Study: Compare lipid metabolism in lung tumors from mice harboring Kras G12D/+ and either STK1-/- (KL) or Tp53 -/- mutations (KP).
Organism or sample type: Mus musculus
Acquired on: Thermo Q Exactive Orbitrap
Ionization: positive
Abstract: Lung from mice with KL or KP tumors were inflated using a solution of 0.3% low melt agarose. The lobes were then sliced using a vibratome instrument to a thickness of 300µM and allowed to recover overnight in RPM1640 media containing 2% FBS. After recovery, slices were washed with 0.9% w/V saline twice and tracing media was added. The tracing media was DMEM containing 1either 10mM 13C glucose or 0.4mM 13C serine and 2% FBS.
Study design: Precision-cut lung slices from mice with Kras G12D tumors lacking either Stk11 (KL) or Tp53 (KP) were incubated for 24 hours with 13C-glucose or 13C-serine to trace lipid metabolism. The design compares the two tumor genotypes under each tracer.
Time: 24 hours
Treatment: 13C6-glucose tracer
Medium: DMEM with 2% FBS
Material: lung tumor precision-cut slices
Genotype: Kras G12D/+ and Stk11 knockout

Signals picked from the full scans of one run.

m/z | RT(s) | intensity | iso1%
670.480 | 699 | 3.6e6 | 48
1483.093 | 699 | 3.2e6 | 94
791.532 | 699 | 3.0e6 | 52
667.501 | 699 | 2.7e6 | 49
822.745 | 699 | 2.4e6 | -
704.523 | 699 | 2.3e6 | 42
736.584 | 699 | 1.6e6 | -
672.495 | 699 | 1.4e6 | -
950.816 | 699 | 1.2e6 | -
779.540 | 699 | 9.0e5 | -
628.538 | 699 | 9.0e5 | -
678.505 | 699 | 9.0e5 | -
773.611 | 699 | 8.6e5 | -
1491.104 | 700 | 9.2e6 | 53
1512.098 | 700 | 7.3e6 | 95
678.543 | 700 | 2.9e6 | -
767.530 | 700 | 2.7e6 | 49
800.610 | 700 | 2.3e6 | 50
641.303 | 700 | 2.0e6 | -
1402.028 | 700 | 1.0e6 | -
1565.126 | 700 | 1.0e6 | -
702.507 | 700 | 9.6e5 | -
764.522 | 700 | 8.5e6 | 50
525.537 | 700 | 6.0e6 | 37
543.547 | 700 | 4.0e6 | -
544.551 | 700 | 2.3e6 | -
723.517 | 700 | 2.1e6 | -
1470.050 | 700 | 1.9e6 | 113
1476.094 | 700 | 1.6e6 | -
862.785 | 700 | 9.8e5 | -
903.811 | 700 | 9.3e5 | -
1435.121 | 701 | 4.1e6 | 66
1509.111 | 701 | 2.2e6 | 86
970.786 | 701 | 9.7e5 | -
740.522 | 701 | 4.0e6 | 58
1428.041 | 701 | 2.1e6 | 97
818.568 | 701 | 1.0e6 | -
1543.130 | 701 | 1.0e6 | -
1462.137 | 701 | 8.8e5 | -
518.492 | 702 | 3.9e6 | 42
536.503 | 702 | 3.2e6 | 43
757.635 | 702 | 3.2e6 | 68
756.634 | 702 | 2.1e6 | -
1472.065 | 702 | 1.6e6 | 87
1463.169 | 702 | 1.2e6 | -
763.657 | 702 | 1.2e6 | -
1470.193 | 702 | 1.1e6 | 77
1546.100 | 702 | 8.5e5 | -
751.616 | 702 | 6.5e6 | -
759.644 | 702 | 3.2e6 | -
755.630 | 702 | 2.5e6 | -
753.623 | 702 | 1.9e6 | 77
1486.172 | 702 | 1.6e6 | -
743.531 | 702 | 1.6e6 | -
1569.092 | 702 | 9.2e5 | -
1471.123 | 703 | 8.6e6 | 78
1481.156 | 703 | 7.1e6 | 69
770.509 | 703 | 1.6e6 | -
1544.087 | 703 | 1.1e6 | -
1499.078 | 703 | 9.1e5 | -
1431.057 | 703 | 9.0e5 | -
1522.104 | 704 | 3.4e6 | 88
1490.186 | 704 | 1.5e6 | 94
1480.153 | 704 | 8.2e6 | -
750.612 | 704 | 5.1e6 | -
761.651 | 704 | 2.2e6 | 48
698.512 | 704 | 2.2e6 | 56
742.273 | 704 | 1.9e6 | -
1485.170 | 704 | 1.6e6 | -
717.630 | 704 | 1.3e6 | -
723.024 | 705 | 1.9e6 | -
715.623 | 705 | 1.7e6 | -
752.619 | 705 | 2.4e6 | -
856.583 | 705 | 2.2e6 | 57
1452.099 | 706 | 7.3e6 | 79
716.558 | 706 | 3.6e6 | 62
794.569 | 706 | 3.0e6 | -
770.569 | 706 | 2.4e6 | 59
549.487 | 706 | 2.4e6 | -
790.574 | 706 | 2.2e6 | -
1524.111 | 706 | 1.4e6 | -
950.817 | 706 | 1.8e6 | -
746.511 | 706 | 1.5e6 | -
886.785 | 706 | 1.4e6 | -
703.550 | 706 | 9.9e5 | -
766.574 | 707 | 8.6e6 | 47
693.516 | 707 | 8.3e6 | 32
840.573 | 707 | 2.9e6 | 49
822.600 | 707 | 2.0e6 | 78
946.784 | 707 | 1.8e6 | -
862.785 | 708 | 1.6e6 | -
714.620 | 708 | 1.2e6 | -
944.769 | 708 | 1.0e6 | -
717.590 | 708 | 4.7e6 | 44
1511.151 | 708 | 1.9e6 | 109
896.769 | 708 | 1.6e6 | -
747.514 | 708 | 1.3e6 | -
1498.118 | 708 | 1.2e6 | -
817.605 | 709 | 8.8e6 | 75
816.602 | 709 | 7.4e6 | -
